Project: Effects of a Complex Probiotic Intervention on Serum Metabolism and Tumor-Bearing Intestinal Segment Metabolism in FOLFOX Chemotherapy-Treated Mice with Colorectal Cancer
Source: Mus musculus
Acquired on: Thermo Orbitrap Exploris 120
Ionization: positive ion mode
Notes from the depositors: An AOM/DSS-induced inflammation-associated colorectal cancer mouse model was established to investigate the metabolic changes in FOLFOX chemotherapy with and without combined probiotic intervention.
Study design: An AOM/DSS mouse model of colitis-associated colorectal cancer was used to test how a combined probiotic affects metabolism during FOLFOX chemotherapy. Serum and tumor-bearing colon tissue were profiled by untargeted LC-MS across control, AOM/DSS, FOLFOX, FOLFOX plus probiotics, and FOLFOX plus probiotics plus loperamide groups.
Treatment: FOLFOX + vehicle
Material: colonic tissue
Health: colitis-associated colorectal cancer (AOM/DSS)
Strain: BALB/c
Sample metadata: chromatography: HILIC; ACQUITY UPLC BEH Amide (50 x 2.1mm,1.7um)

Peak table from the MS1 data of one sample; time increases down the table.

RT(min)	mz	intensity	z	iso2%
0.78	800.581	4.3e5	-	-
0.78	177.087	4.3e5	-	-
0.78	802.591	3.9e5	1	-
0.78	826.596	3.9e5	-	-
0.78	217.118	3.5e5	-	-
0.78	691.507	3.1e5	-	-
0.78	452.221	2.1e5	-	-
0.78	496.271	2.1e5	-	-
0.78	246.069	1.9e5	-	-
0.79	314.341	4.7e5	-	-
0.79	678.505	3.7e5	1	-
0.79	291.079	1.8e5	-	-
0.79	452.394	1.8e5	-	-
0.79	116.143	1.7e5	-	-
0.79	771.515	1.7e5	-	-
0.80	731.607	5.4e5	-	-
0.80	430.404	3.9e5	-	-
0.80	282.119	2.8e5	-	-
0.80	760.656	2.4e5	-	-
0.80	729.594	2.2e5	-	-
0.80	85.076	2.1e5	-	-
0.81	517.330	2.3e6	1	6
0.81	274.274	2.2e6	1	-
0.81	500.303	1.5e6	1	-
0.81	428.373	9.7e5	1	-
0.81	320.294	8.2e5	1	-
0.81	398.290	4.1e5	-	-
0.81	167.081	3.4e5	-	-
0.81	300.326	2.9e5	-	-
0.81	775.560	2.2e5	-	-
0.81	171.055	2.1e5	-	-
0.81	258.279	2.1e5	-	-
0.81	689.560	1.9e5	-	-
0.81	214.118	1.8e5	-	-
0.81	195.122	1.8e5	-	-
0.81	267.108	1.7e5	-	-
0.81	811.662	1.7e5	-	-
0.82	110.071	1.1e6	-	-
0.82	513.318	8.7e5	1	-
0.82	426.357	8.0e5	-	-
